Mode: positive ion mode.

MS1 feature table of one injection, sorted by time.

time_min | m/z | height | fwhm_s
12.83 | 158.963 | 3.5e1 | 8
12.83 | 101.076 | 1.8e1 | 5
12.84 | 489.238 | 5.8e1 | 5
12.84 | 143.961 | 3.5e1 | 7
12.85 | 489.228 | 6.2e1 | 7
12.85 | 471.220 | 6.1e1 | 5
12.85 | 335.245 | 5.7e1 | 6
12.85 | 506.296 | 1.6e1 | 4
12.85 | 507.257 | 1.5e1 | 4
12.86 | 506.304 | 1.8e1 | 5
12.86 | 747.383 | 1.6e1 | 4
12.87 | 141.956 | 1.8e1 | 4
12.88 | 491.248 | 7.5e1 | 5
12.88 | 184.987 | 4.7e1 | 4
12.88 | 471.228 | 2.8e1 | 4
12.88 | 243.878 | 1.7e1 | 4
12.89 | 563.169 | 3.3e1 | 4
12.89 | 433.211 | 1.4e1 | 7
12.90 | 339.271 | 3.2e1 | 4
12.90 | 548.344 | 2.8e1 | 5
12.90 | 100.019 | 1.7e1 | 6
12.90 | 604.161 | 2.1e1 | 3
12.91 | 1017.477 | 2.3e1 | 3
12.91 | 474.243 | 1.8e1 | 5
12.94 | 112.522 | 2.7e1 | 36
12.94 | 421.261 | 1.5e1 | 3
12.96 | 100.015 | 1.5e1 | 9
12.96 | 165.988 | 1.8e1 | 19
12.96 | 243.885 | 1.6e1 | 5
12.97 | 580.287 | 4.5e1 | 4
12.98 | 340.342 | 4.6e1 | 13
12.98 | 128.956 | 1.5e1 | 7
12.99 | 596.284 | 1.7e1 | 5
13.01 | 158.966 | 3.4e1 | 14
13.01 | 930.356 | 2.2e1 | 4
13.01 | 415.208 | 1.4e1 | 4
13.01 | 588.328 | 8.0e1 | 4
13.01 | 464.195 | 7.2e1 | 3
13.01 | 466.698 | 6.0e1 | 4
13.01 | 903.399 | 5.8e1 | 3
13.01 | 829.385 | 5.4e1 | 4
13.01 | 900.917 | 3.7e1 | 4
13.01 | 273.072 | 3.0e1 | 3
13.01 | 869.366 | 2.8e1 | 3
13.01 | 903.909 | 2.6e1 | 5
13.01 | 977.364 | 2.3e1 | 5
13.01 | 899.410 | 2.3e1 | 4
13.01 | 493.138 | 1.8e1 | 5
13.01 | 790.357 | 1.5e1 | 3
13.02 | 927.357 | 6.3e1 | 4
13.02 | 926.362 | 4.7e1 | 6
13.02 | 303.676 | 4.1e1 | 3
13.02 | 975.359 | 3.2e1 | 4
13.02 | 976.376 | 2.2e1 | 4
13.02 | 463.690 | 2.0e1 | 4
13.02 | 1030.286 | 1.9e1 | 6
13.02 | 505.328 | 1.8e1 | 3
13.02 | 830.402 | 1.7e1 | 8
13.02 | 889.389 | 1.4e1 | 4
13.06 | 241.882 | 1.7e1 | 6
13.08 | 433.222 | 1.8e1 | 6
13.09 | 634.401 | 2.5e1 | 7
13.10 | 829.384 | 3.1e1 | 3
13.11 | 902.897 | 6.5e1 | 3
13.11 | 271.181 | 6.3e1 | 4
13.11 | 926.354 | 5.4e1 | 5
13.11 | 694.416 | 5.0e1 | 5
13.11 | 900.400 | 3.6e1 | 4
13.11 | 855.432 | 3.3e1 | 6
13.11 | 812.389 | 1.6e1 | 6
13.12 | 335.136 | 5.5e1 | 5
13.12 | 742.426 | 4.6e1 | 5
13.12 | 898.420 | 4.5e1 | 3
13.12 | 743.417 | 2.9e1 | 3
13.12 | 551.368 | 2.7e1 | 4
13.12 | 977.346 | 2.2e1 | 4
13.12 | 463.697 | 1.4e1 | 7
13.12 | 464.197 | 5.6e1 | 5
13.12 | 903.416 | 3.9e1 | 2
13.12 | 929.366 | 3.1e1 | 5
13.12 | 856.447 | 1.4e1 | 2
13.13 | 143.963 | 4.8e1 | 17
13.13 | 158.003 | 1.8e1 | 3
13.13 | 145.957 | 1.8e1 | 5
13.14 | 113.969 | 2.4e1 | 8
13.14 | 493.149 | 1.7e1 | 4
13.14 | 682.291 | 1.7e1 | 4
13.15 | 524.271 | 1.6e1 | 4
13.16 | 140.994 | 3.0e1 | 5
13.16 | 223.981 | 2.2e1 | 6
13.16 | 117.964 | 1.4e1 | 4
13.17 | 165.986 | 1.5e1 | 7
13.17 | 139.991 | 6.5e1 | 20
13.17 | 489.149 | 2.8e1 | 3
13.18 | 112.520 | 2.3e1 | 13
13.18 | 488.138 | 1.8e1 | 6
13.19 | 100.017 | 1.7e1 | 10
13.21 | 418.226 | 3.3e1 | 11
13.21 | 154.968 | 2.1e1 | 9
13.22 | 457.206 | 7.6e1 | 12
